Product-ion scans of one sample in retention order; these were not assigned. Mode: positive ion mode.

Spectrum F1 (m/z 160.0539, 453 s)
m/z:
91.0260; 103.0271; 115.0277; 117.0317; 118.0389; 130.0412; 131.0453; 132.0556; 142.0408; 143.0496; 144.0526; 160.0541
Intensity:
5; 6; 22; 14; 4; 100; 9; 29; 9; 23; 7; 73

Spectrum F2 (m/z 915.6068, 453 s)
m/z:
198.9544; 220.9394; 370.2613; 463.1729; 739.4556; 740.4555; 751.4525; 915.6063
Intensity:
2; 1; 2; 2; 4; 3; 1; 100

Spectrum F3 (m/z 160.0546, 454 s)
m/z:
103.0269; 115.0275; 116.0296; 117.0293; 130.0406; 131.0474; 132.0559; 142.0416; 143.0502; 160.0538
Intensity:
4; 29; 9; 17; 100; 9; 21; 7; 32; 51

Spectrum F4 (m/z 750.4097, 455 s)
m/z:
198.9565; 709.3823; 710.3862; 711.3834; 712.3851
Intensity:
6; 100; 45; 53; 19

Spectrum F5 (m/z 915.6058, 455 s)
m/z:
370.2606; 463.1829; 739.4526; 740.4576; 855.2088; 915.6057
Intensity:
1; 1; 4; 2; 1; 100

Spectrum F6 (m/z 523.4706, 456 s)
m/z:
69.0358; 71.0525; 81.0388; 83.0542; 85.0701; 93.0413; 95.0564; 96.0589; 97.0716; 99.0904; 109.0745; 111.0897; 123.0913; 125.1054; 137.1081; 138.1150; 151.1258; 184.8691; 207.1924; 208.1950; 225.2060; 319.2124; 521.4534; 523.4706
Intensity:
5; 8; 22; 13; 10; 3; 33; 6; 3; 3; 26; 7; 21; 7; 17; 3; 9; 2; 6; 3; 7; 2; 4; 100

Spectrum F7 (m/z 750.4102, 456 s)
m/z:
198.9579; 579.4596; 693.3531; 709.3831; 710.3850; 711.3835; 712.3880
Intensity:
5; 3; 4; 100; 48; 52; 24

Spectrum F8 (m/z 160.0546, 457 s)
m/z:
103.0265; 115.0275; 117.0313; 118.0382; 120.0293; 130.0402; 131.0464; 132.0562; 140.0253; 142.0406; 143.0494; 144.0565; 160.0537
Intensity:
7; 30; 14; 10; 7; 100; 11; 34; 6; 6; 32; 4; 54

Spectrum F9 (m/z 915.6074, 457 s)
m/z:
198.9555; 463.1783; 739.4539; 740.4598; 741.4710; 751.4556; 753.4609; 855.2032; 856.2097; 857.2108; 915.6062
Intensity:
4; 3; 11; 4; 2; 3; 2; 2; 2; 2; 100

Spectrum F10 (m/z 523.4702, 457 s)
m/z:
69.0368; 71.0526; 81.0377; 82.0420; 83.0544; 85.0708; 95.0562; 96.0595; 97.0738; 99.0513; 109.0738; 110.0783; 111.0905; 123.0921; 124.0954; 125.1065; 127.1253; 137.1087; 138.1128; 165.1418; 184.8699; 207.1944; 225.2061; 249.1329; 521.3079; 523.4702
Intensity:
7; 8; 10; 3; 5; 12; 36; 5; 10; 3; 28; 5; 7; 20; 3; 8; 4; 9; 2; 3; 3; 7; 9; 3; 4; 100

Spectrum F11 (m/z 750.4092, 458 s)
m/z:
198.9561; 709.3815; 710.3861; 711.3817; 712.3846
Intensity:
7; 100; 50; 54; 19

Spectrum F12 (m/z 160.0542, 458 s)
m/z:
102.0219; 115.0277; 116.0307; 117.0309; 118.0354; 120.0316; 130.0405; 131.0459; 132.0562; 133.0614; 141.0342; 142.0442; 143.0507; 145.0380; 158.0372; 160.0538
Intensity:
4; 14; 7; 24; 5; 6; 100; 7; 31; 4; 4; 7; 30; 4; 5; 45

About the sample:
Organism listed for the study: Skin microbe isolates
Acquired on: impact HD
Study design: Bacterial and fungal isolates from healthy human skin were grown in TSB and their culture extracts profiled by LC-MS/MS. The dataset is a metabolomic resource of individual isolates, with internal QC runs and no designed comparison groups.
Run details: material: culture extract of skin isolate; setting: human skin isolate; extract: SPE HLB, 100% MeOH elution; medium: TSB
Title: Human Skin Microbiome Isolates
Repository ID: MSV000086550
